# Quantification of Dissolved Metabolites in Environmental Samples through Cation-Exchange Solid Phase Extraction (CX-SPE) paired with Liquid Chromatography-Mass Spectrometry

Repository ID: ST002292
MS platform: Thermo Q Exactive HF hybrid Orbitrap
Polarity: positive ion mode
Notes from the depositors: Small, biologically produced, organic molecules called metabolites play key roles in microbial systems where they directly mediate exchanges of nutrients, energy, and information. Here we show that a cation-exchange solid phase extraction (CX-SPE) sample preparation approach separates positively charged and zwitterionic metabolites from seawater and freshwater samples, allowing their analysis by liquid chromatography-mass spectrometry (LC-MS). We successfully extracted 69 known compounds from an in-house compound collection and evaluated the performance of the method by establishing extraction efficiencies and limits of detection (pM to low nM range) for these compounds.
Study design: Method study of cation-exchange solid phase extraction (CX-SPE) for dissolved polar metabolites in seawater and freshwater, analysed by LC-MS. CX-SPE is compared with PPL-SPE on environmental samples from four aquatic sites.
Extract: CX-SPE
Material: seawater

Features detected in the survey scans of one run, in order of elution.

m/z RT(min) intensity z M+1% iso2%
175.071 10.47 2.7e4 - - -
241.155 10.47 2.3e4 - - -
79.042 10.47 1.8e4 - - -
149.038 10.51 2.4e4 - - -
88.022 10.51 2.1e4 - - -
136.076 10.51 2.0e4 - - -
131.163 10.51 1.7e4 - - -
189.087 10.52 2.4e4 - - -
384.221 10.52 1.8e4 - - -
106.053 10.54 4.3e4 - - -
157.170 10.54 1.7e4 - - -
131.126 10.54 1.7e4 - - -
442.274 10.55 2.2e4 - - -
178.058 10.57 2.8e4 - - -
231.084 10.57 2.1e4 - - -
325.098 10.58 6.2e4 - - -
448.193 10.58 3.8e4 - - -
355.934 10.58 2.0e4 - - -
722.509 10.58 1.8e4 - - -
209.154 10.58 1.7e4 - - -
162.076 10.60 7.6e4 - - -
112.072 10.60 2.3e4 - - -
466.991 10.62 2.0e4 - - -
130.098 10.63 1.3e5 - - -
116.082 10.63 8.1e4 - - -
155.093 10.63 6.5e4 - - -
142.080 10.63 6.3e4 - - -
195.123 10.63 3.7e4 - - -
206.103 10.63 2.4e4 - - -
273.146 10.63 2.1e4 - - -
173.129 10.63 2.1e4 - - -
91.042 10.63 2.0e4 - - -
164.118 10.63 1.9e4 - - -
96.056 10.65 6.2e4 - - -
112.062 10.65 4.9e4 - - -
179.056 10.65 3.8e4 - - -
120.056 10.65 3.6e4 - - -
233.112 10.65 2.1e4 - - -
407.050 10.65 2.0e4 - - -
421.200 10.65 1.7e4 - - -
98.097 10.65 1.7e4 - - -
150.091 10.66 2.0e4 - - -
351.991 10.66 1.7e4 - - -
98.985 10.66 1.7e4 - - -
217.089 10.68 1.8e4 - - -
106.066 10.68 1.7e4 - - -
335.158 10.68 1.7e4 - - -
106.053 10.70 4.0e4 - - -
94.042 10.70 1.7e4 - - -
85.051 10.70 1.7e4 - - -
405.200 10.73 1.4e5 - - -
205.082 10.73 3.0e4 - - -
144.081 10.73 1.9e4 - - -
211.294 10.73 1.9e4 - - -
97.051 10.73 1.9e4 - - -
237.076 10.73 1.7e4 - - -
448.693 10.73 1.7e4 - - -
120.081 10.73 1.7e4 - - -
470.206 10.73 1.7e4 - - -
227.199 10.75 1.9e4 - - -
212.901 10.76 1.8e4 - - -
105.045 10.81 7.8e4 - - -
447.691 10.82 6.8e4 - - -
106.053 10.82 4.2e4 - - -
266.173 10.82 2.0e4 - - -
452.322 10.82 1.8e4 - - -
492.324 10.84 2.2e4 - - -
86.097 10.84 1.8e4 - - -
252.144 10.86 1.2e5 - - -
171.051 10.86 3.3e4 - - -
336.326 10.86 1.8e4 - - -
269.040 10.86 1.7e4 - - -
141.074 10.88 4.5e4 - - -
123.067 10.88 1.8e4 - - -
155.093 10.88 1.7e4 - - -
137.038 10.89 5.4e4 - - -
348.125 10.89 2.3e4 - - -
231.084 10.91 2.8e4 - - -
175.071 10.91 2.1e4 - - -
515.988 10.91 1.7e4 - - -
138.969 10.94 1.8e4 - - -
475.705 10.94 1.8e4 - - -
233.124 10.97 2.1e4 - - -
384.221 10.97 2.1e4 - - -
275.278 10.97 1.9e4 - - -
132.066 10.99 2.2e4 - - -
216.097 10.99 2.0e4 - - -
61.042 11.02 1.7e4 - - -
181.011 11.03 1.0e5 - - -
141.074 11.03 8.2e4 - - -
114.103 11.03 7.0e4 - - -
154.097 11.03 5.2e4 - - -
130.098 11.03 4.7e4 - - -
153.114 11.03 4.2e4 - - -
134.081 11.03 2.3e4 - - -
206.103 11.03 1.9e4 - - -
108.081 11.03 1.9e4 - - -
114.055 11.03 1.7e4 - - -
133.061 11.05 3.3e4 - - -
291.069 11.05 2.4e4 - - -
